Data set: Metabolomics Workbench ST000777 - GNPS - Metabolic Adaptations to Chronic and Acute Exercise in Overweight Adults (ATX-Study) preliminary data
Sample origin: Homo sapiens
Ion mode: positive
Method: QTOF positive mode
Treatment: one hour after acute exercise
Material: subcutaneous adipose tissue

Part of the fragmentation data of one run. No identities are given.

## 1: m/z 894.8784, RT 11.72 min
894.8690 100
621.6182 65
593.5832 23
649.6508 14
607.5618 13
565.5565 13
877.8630 10
537.5275 5
635.6016 4
612.6190 4
551.4996 3
579.5183 3
262.2504 3
891.9661 3

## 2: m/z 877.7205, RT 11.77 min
578.5210 100
877.7242 79
577.5176 66
604.5357 63
603.5345 37
576.5096 8
575.4965 4
860.7727 4

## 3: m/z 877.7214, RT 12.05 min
877.7255 100
578.5200 91
577.5168 60
604.5361 59
603.5324 34
576.5046 7
860.7731 4
580.5366 4
579.5280 4

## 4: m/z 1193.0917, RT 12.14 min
1193.0972 100
905.8131 66
579.5327 28

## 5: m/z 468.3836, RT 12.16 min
283.1752 100
451.3671 49
102.1294 44
88.1117 30
89.0613 21
424.2321 13
451.3344 10
408.1557 10
408.1756 10
133.0829 9
177.1206 9
260.0018 8
408.1229 6
381.2233 6

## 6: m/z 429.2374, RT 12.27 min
429.2411 100
271.1560 7
102.1292 5
272.1587 4
300.1566 4
88.1134 2
103.1317 1
89.1150 1

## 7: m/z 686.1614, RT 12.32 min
686.1609 100
649.6222 3
123.1181 2

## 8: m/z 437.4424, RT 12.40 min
437.4488 100
88.1138 98
256.9677 68
350.2243 53
377.1990 50
149.0226 36
419.2180 31
392.2880 30
377.2444 28
317.0180 27
350.3207 26
355.1917 23
102.1264 21
150.0296 20

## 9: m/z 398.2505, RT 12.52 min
88.1143 100
338.0169 29
269.0354 28
354.0193 20
313.0287 19
316.1818 14
269.1037 13
338.9582 10
381.2267 5
353.9729 5
337.9728 5
337.9884 5
269.0910 4

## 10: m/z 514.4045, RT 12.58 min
514.4098 100
88.1139 34
413.2646 18
102.1292 3

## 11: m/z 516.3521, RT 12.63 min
516.3533 100
359.2067 11
471.3257 5
456.2303 5
121.0640 3
277.2184 3
233.1945 3
165.0903 2
88.1133 1
73.0313 1
209.1153 1
89.0616 1

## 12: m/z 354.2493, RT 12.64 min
88.1145 100
207.1004 45
225.1097 20
319.2225 18
73.0298 14
135.0782 13
337.2197 10
271.0954 9
189.9691 8
186.9942 8
295.1906 7
131.0798 6
211.1032 6
87.0445 5

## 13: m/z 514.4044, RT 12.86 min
514.4105 100
88.1124 31
413.2673 10

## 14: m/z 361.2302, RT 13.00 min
361.2354 100
240.9872 35
300.9328 8
128.9539 7
257.0008 7
300.8896 6
326.1083 6
164.0785 6
163.0738 6
180.9766 5
300.8788 5
301.2150 5
278.9589 4
301.0422 4

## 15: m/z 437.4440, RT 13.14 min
437.4449 100
88.1136 87
377.1959 65
256.9652 40
392.2874 36
377.2275 32
377.1101 22
350.2139 10
149.0197 10
150.0268 9
354.1977 5
294.1761 5

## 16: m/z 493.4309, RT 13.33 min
102.1285 100
103.1317 26

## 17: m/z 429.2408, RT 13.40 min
429.2380 100
369.0318 12
347.0051 8
308.9579 7
309.0585 6
272.1575 6
343.9606 5
299.1427 5
376.9205 5
103.1346 5
368.9808 4
102.1278 4
368.8967 4
350.8213 3

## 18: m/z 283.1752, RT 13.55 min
102.9683 100
163.0246 83
283.1746 70
114.9609 68
162.9883 66
223.0421 45
171.0205 27
264.9568 23
133.0885 22
223.0781 20
227.0879 19
196.1423 18
223.1109 16
265.1408 15

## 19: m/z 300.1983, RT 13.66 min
283.1758 100
300.2018 34
133.0852 10
89.0604 9
88.1135 7
177.1117 5
240.0183 4
130.9398 4

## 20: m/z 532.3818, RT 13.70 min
515.4134 100
532.3832 89
329.2132 24
515.3559 21
143.0163 16
403.2276 5
277.2143 5

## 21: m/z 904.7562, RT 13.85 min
605.5456 100
603.5324 54
604.5350 29
631.5632 6
607.5582 6
887.7956 5

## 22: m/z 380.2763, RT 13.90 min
102.1282 100
279.0937 67
380.2765 45
259.9382 42
88.1144 26
319.8855 23
320.0283 19
338.1754 19
260.9568 11
195.1227 10
345.1509 10
251.0471 10
201.0402 8
301.8621 8

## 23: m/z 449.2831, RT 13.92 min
449.2866 100
59.0635 18
328.9525 5
388.9780 5
388.9225 4
344.9091 3
344.9720 3
404.9757 2
345.0034 2
88.1163 1
262.9792 1
405.0375 1
386.9557 1
363.9797 1

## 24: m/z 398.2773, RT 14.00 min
88.1129 100
269.1052 36
338.9670 25
73.0295 16
337.9766 16
102.1302 14
269.0345 14
354.0113 12
105.0270 9
337.9580 8
179.0691 8
132.9851 7
337.9429 6
316.1905 5

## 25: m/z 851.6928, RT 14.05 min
578.5206 100
577.5179 63
552.5045 53
551.5011 31
550.4893 10
549.4838 6
606.5535 5
800.6385 4
579.5343 4

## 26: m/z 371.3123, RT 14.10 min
371.3141 100
88.1130 69
59.0615 65
289.1311 59
129.0549 49
310.9873 31
311.1217 31
102.1292 22
245.0960 20
111.0430 18
311.0396 15
284.1965 15
259.1913 14
250.9906 14

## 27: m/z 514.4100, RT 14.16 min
514.4092 100
88.1135 22
413.2619 13
371.1639 4
102.1304 1

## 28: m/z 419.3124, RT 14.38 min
419.3123 100
149.0229 41
358.9514 31
314.9700 20
340.9441 17
88.1124 16
232.9690 14
89.1182 10
128.9529 8
127.1471 7
298.9402 6
85.1025 6
293.1757 4
104.9941 3

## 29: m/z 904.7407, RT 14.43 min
605.5459 100
904.7419 93
603.5314 56
604.5361 24
607.5615 5
631.5624 5
887.7957 5
602.5118 4

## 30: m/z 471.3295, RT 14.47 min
413.2642 100
263.0186 64
345.0162 35
471.3313 28
427.0375 27
88.1129 27
411.0362 18
366.9581 4

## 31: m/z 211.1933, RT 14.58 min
88.1128 100
169.1093 16
127.9522 12
176.1006 4

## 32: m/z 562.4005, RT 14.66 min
562.3990 100
88.1129 19
545.1466 9
413.2740 8
504.2017 7
414.2630 3
502.1145 1

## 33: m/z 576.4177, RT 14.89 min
559.3792 100
516.1930 72
102.1290 62
277.2118 35
559.4047 17

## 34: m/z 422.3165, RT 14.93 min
88.1135 100
327.0442 71
387.3132 42
258.0050 35
361.9323 26
361.9797 26
339.2035 25
317.9445 24
257.0026 22
362.0536 15
339.9656 15
327.9601 15
100.1122 13
361.9233 10

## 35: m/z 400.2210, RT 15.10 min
400.2172 100
383.2801 86
271.1523 60
88.1136 30
327.2035 16
339.9680 15
355.1915 11
339.8739 11
121.0652 10
279.9312 9
220.9105 8
177.1077 7
133.0844 7
165.0908 7

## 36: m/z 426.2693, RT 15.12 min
88.1131 100
426.2662 97
354.8715 70
336.8668 68
314.9311 38
288.9338 29
280.9757 27
409.2844 26
381.9230 25
372.8748 25
245.9208 20
407.9648 17
340.9950 16
305.9169 15

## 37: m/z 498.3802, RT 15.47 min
498.3751 100
413.2630 73
372.9692 44
88.1138 35
390.9716 10
344.9391 10
415.2689 8
463.1052 6
438.0237 6
263.0566 5
440.2512 4
438.2486 4
438.1007 4
413.3097 4

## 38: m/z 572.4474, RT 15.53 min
414.2687 100
572.4482 84
413.2575 11
88.1136 11
512.2048 10
431.1950 7
413.2740 7

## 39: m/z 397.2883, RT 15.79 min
397.2911 100
336.9678 89
276.9481 57
232.9686 31
339.1514 25
258.9386 22
336.9930 21
292.9907 18
336.9063 17
216.9537 16
102.1292 13
88.1161 13
276.9164 13
59.0631 9

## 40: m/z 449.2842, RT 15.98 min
449.2863 100
59.0634 22
388.9531 3
389.0130 2

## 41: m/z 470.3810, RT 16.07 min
470.3838 100
88.1126 23
385.1863 5
102.1256 2
349.9594 1

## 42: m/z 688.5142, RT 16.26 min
688.5198 100
503.3065 11
133.0867 4
671.5044 4
628.2099 2
177.1166 1
89.0638 1
653.4426 1

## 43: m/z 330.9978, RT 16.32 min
98.9865 100
314.1455 66
331.0006 55
252.9965 39
176.9900 37
259.0753 19
254.9954 19
262.9883 15
149.0242 13
174.9918 12

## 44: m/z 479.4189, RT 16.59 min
88.1128 100
89.1163 22

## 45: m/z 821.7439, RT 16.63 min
821.7398 100
522.4573 16
548.4712 16
576.5081 12
521.4556 12
550.4927 9
524.4742 8
547.4647 7
575.5033 5
744.6201 5
523.4698 4
604.5466 4
549.4875 4
578.5116 3

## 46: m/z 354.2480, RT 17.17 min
88.1136 100
337.2299 33
207.1025 31
252.1715 29
268.9960 19
319.2222 16
225.1140 14
294.1129 12
57.0734 10
294.0342 9
268.9511 9
107.9674 8
104.9946 7
121.0651 6

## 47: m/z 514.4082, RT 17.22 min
514.4088 100
88.1132 25
413.2672 13
454.2007 11
102.1345 4
329.2041 2
429.2423 1

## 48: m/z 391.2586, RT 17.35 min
149.0232 100
167.0336 14
279.1585 10

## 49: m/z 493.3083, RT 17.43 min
102.1284 100
493.3144 81
103.1316 27
476.2988 5

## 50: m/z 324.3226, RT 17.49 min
324.3260 100
263.9833 23
88.1136 22
223.1060 14
282.1841 13
102.1291 11
262.9806 6
241.1220 5
181.0612 5
139.0135 5
307.1473 5
98.9745 4
307.1747 3
104.9898 3

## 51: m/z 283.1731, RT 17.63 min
102.9681 100
283.1755 96
163.0240 81
223.0857 56
114.9608 44
196.1463 34
89.0615 29
222.9579 27
162.9858 25
220.1273 19
264.9541 19
223.0556 17
101.9453 17
171.0232 17

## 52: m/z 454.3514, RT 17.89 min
454.3488 100
88.1132 50
437.4401 8
413.2488 5
395.2246 5
367.1736 5
288.8839 4
413.2704 4
273.9251 3
263.0182 2

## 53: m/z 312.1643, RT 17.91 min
312.1647 100
239.1508 41
267.1441 36
183.0998 34
73.0302 15
89.0618 14
165.0845 7
133.0840 6
295.2358 6
121.0680 6
295.1303 5
251.9227 4
295.1900 3
155.0829 2

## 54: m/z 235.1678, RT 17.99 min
235.1710 100
216.9571 24
176.8840 20
86.0987 15
218.1081 12
111.9199 12
174.9345 11
54.9901 8

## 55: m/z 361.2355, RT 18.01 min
240.9886 100
361.2332 28
301.0452 21
256.9448 16
257.0032 10
214.9533 7
98.9759 7
298.9544 7
240.9051 6

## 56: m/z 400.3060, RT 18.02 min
271.1541 100
383.2767 91
400.3073 83
88.1148 47
339.9671 44
133.0858 24
327.1938 18
355.1930 17
338.9622 16
73.0317 15
165.0911 14
317.1200 13
257.9612 13
218.9145 12

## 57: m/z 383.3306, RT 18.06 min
383.3282 100
322.9917 50
130.9319 24
218.9447 22
172.9774 21
278.9612 15
339.0071 14
219.0144 12
174.9277 11
322.9607 10
112.9248 9
216.9662 9
234.9750 9
202.9684 9

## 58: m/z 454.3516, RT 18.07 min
88.1135 100
333.9200 63
227.9432 37
271.9391 32
394.1968 29
392.0189 29
102.1304 21
100.1151 18
332.0103 9

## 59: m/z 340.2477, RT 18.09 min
340.2478 100
211.0940 37
159.0010 9
279.9366 9
73.0303 8
57.0753 6
98.9764 5
298.1684 5
88.1156 5
171.0781 5
220.9238 4
323.1670 4
159.9960 3
256.1303 2

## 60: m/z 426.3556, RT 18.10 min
426.3593 100
88.1138 23
100.1109 10
306.0005 10
260.0041 9
216.0389 8
100.1156 4
83.0847 3
